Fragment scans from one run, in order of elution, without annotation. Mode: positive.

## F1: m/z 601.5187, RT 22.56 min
strong (>30%): 601.5247
medium (5-30%): 319.2497 339.3046 527.4760 545.4975
weak (<5%): 149.1736 163.2014 245.2029 247.2145 263.2372 265.2271 301.2529 321.2510 335.2114 337.2661 447.4687 489.5187 503.4993 505.4559 509.5041 517.5329 583.6199

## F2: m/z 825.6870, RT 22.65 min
strong (>30%): 184.0638
medium (5-30%): 765.6654 766.6591 795.5367 796.4078 807.7664
weak (<5%): 185.1632

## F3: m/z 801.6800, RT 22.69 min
strong (>30%): 184.0560
medium (5-30%): 185.0477 782.7633 783.7653
weak (<5%): 186.0387 801.6723

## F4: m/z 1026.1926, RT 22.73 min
strong (>30%): 994.1592 1010.1746
medium (5-30%): 906.1559
weak (<5%): 426.2287 721.5688 744.6646 745.6302 905.2119

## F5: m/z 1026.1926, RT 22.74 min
strong (>30%): 993.0845
medium (5-30%): 743.4739 744.4877 772.4942 905.0331 1009.1166
weak (<5%): 402.2242 721.4276 745.5481 771.5176 919.1126 1008.1127

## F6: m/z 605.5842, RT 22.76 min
strong (>30%): 299.2581 346.4064 570.6221 588.5816
weak (<5%): 300.2623 345.3881 569.6702

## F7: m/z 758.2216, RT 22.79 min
strong (>30%): 149.0451 221.0847 281.0514 299.0621 341.0183 355.0705 359.0289 415.0372
medium (5-30%): 147.0658 167.0556 184.0735 207.0326 225.0433 239.0953 266.9993 285.0099 326.9662 344.9769 400.9853 429.0888 475.0036
weak (<5%): 503.1082

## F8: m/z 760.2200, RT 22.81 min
strong (>30%): 149.0451 221.0847 225.0432 281.0513 282.0516 283.0484 299.0620 301.0595 341.0181 343.0159 355.0707 359.0290 361.0269 415.0373 417.0353
medium (5-30%): 147.0658 184.0737 300.0627 342.0183 357.0679 360.0291 416.0373

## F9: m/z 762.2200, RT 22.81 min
strong (>30%): 149.0451 184.0735 221.0847 223.0810 281.0517 282.0519 283.0486 299.0619 301.0591 343.0161 357.0679 361.0265 417.0357 638.5847
medium (5-30%): 147.0659 151.0415 225.0432 300.0631 341.0185 342.0174 359.0300 419.0334

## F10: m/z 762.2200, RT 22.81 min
strong (>30%): 281.0944 282.0842 283.0562 431.1155 432.0939 433.1168 505.1473 506.1528 507.1006 638.6517
medium (5-30%): 184.0387 284.0619 285.0198 299.0073 300.0338 301.0455 343.0194 357.1122 429.1055 430.1169 504.2029 745.1299

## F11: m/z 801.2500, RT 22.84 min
strong (>30%): 184.0742
medium (5-30%): 185.0574 782.6576
weak (<5%): 783.7714

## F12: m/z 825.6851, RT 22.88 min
strong (>30%): 184.0363
medium (5-30%): 766.6748 807.7675
weak (<5%): 765.7178 796.0718 796.8011

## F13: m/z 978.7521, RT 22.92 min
strong (>30%): 254.3164 375.3285 724.6552 725.6340 960.7259
medium (5-30%): 627.6153 670.6124 697.6778 723.5590 796.6951 813.0596 821.6577 822.6980 825.0964 857.5457 864.6329 890.9916 915.6091 918.7966 920.7988 943.8864 961.6635

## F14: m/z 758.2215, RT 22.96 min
strong (>30%): 149.0450 184.0735 221.0848 225.0432 281.0514 299.0622 341.0182 355.0706 359.0289 415.0373
medium (5-30%): 147.0658 167.0554 207.0327 239.0952 266.9986 285.0098 326.9659 344.9772 429.0898 475.0033
weak (<5%): 324.9849 503.1086

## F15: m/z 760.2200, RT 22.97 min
strong (>30%): 184.0735
medium (5-30%): 149.0451 221.0845 225.0437 281.0515 282.0517 283.0490 299.0621 301.0589 341.0188 343.0155 355.0698 359.0284 361.0265 417.0360
weak (<5%): 147.0655 185.0770 300.0603 342.0169 356.0731 357.0694 415.0357

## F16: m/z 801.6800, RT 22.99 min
strong (>30%): 184.0656
medium (5-30%): 185.0614 782.6730 783.7186
weak (<5%): 186.0569

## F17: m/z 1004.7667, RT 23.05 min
strong (>30%): 308.3625 403.3699 722.5530 723.6035
medium (5-30%): 280.3151 402.2402 428.2468 429.3564 624.6395 625.6088 696.6641 697.6703 721.6647 725.6594 822.5406 846.7460 906.9643 922.7626 928.8728 946.6885 986.8394 987.6779

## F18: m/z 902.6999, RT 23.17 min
strong (>30%): 184.0447 842.7405
medium (5-30%): 590.4553 841.8849 843.7010 885.0397
weak (<5%): 603.6848 719.7355 840.7443

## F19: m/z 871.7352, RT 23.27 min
strong (>30%): 688.7029 812.6546 871.7424
medium (5-30%): 689.6466 807.6263 813.6431 835.8448 854.0043
weak (<5%): 494.3628 534.4376 574.4126 597.4755 633.4752 686.7160 703.5255 787.7685 811.6993 828.5837 841.7116 849.5431 854.9170 855.6493

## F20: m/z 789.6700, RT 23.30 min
strong (>30%): 184.0438
medium (5-30%): 185.0420 770.7500 771.7118
weak (<5%): 186.0802

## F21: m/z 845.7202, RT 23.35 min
strong (>30%): 184.0736
medium (5-30%): 104.1068 185.0770 186.0774 264.2686 369.9791 520.8254 521.3331 521.8315 612.6074 613.6161 630.6169 638.6176
weak (<5%): 125.0002 238.7654 371.9737 390.3763 491.7940 492.2931 492.7952 637.3555 798.1041

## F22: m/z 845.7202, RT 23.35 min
strong (>30%): 630.7196 816.1063 816.7844 836.5211 837.3162
medium (5-30%): 184.1402 460.5317 521.2604 530.1326 530.9000 531.5627 631.7490 806.9040 827.8752
weak (<5%): 517.9410 522.1721 607.5107 632.6973 656.6744 662.5883 786.7028 807.7210

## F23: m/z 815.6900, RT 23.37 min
strong (>30%): 184.0716
medium (5-30%): 185.0496 186.0542 797.8928

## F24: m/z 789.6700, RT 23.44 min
strong (>30%): 184.0945
medium (5-30%): 185.0754 186.0508 770.7941 771.7803

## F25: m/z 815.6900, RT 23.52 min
strong (>30%): 184.0399 797.7059
medium (5-30%): 185.0356 186.0277

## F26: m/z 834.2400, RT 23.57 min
strong (>30%): 149.0450 221.0846 281.0514 299.0624 355.0706 356.0710 357.0681
medium (5-30%): 223.0810 225.0431 239.0949 266.9983 282.0514 283.0483 285.0095 300.0622 341.0183 342.0181 343.0159 359.0286 361.0260 415.0382 417.0354

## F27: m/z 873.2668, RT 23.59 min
strong (>30%): 813.7186 814.6821 855.7187
medium (5-30%): 225.1909 353.2069 571.4203 575.6704 601.5787 607.8036 689.6234 690.7410 710.5879 785.4080 794.7477 812.7361 829.4990 843.2201 843.9539 845.9479 853.0377 854.7683 856.8106

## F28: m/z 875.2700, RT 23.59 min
strong (>30%): 815.6710 816.6422
medium (5-30%): 184.1094 550.3359 551.3775 601.4796 639.5386 692.6971 713.8845 857.6416
weak (<5%): 564.4914 575.4659 658.7290 669.6393 678.1506 691.4008 817.3712 835.6669 837.8917 844.8034 845.5997 856.7812

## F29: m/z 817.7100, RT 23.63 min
strong (>30%): 184.0630
medium (5-30%): 185.0903 186.1043 799.8791

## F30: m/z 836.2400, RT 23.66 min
strong (>30%): 357.0683 652.6018 653.6063 776.5948
medium (5-30%): 146.9819 149.0452 221.0845 222.0856 223.0806 225.0435 239.0946 281.0514 282.0510 283.0493 299.0627 301.0596 343.0143 355.0698 356.0702 358.0685 359.0625 777.5953

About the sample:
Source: Homo sapiens
MS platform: LTQ Velos ETD
Method: LC-MS/MS lipidomics positive mode
Material: blood plasma
Clinical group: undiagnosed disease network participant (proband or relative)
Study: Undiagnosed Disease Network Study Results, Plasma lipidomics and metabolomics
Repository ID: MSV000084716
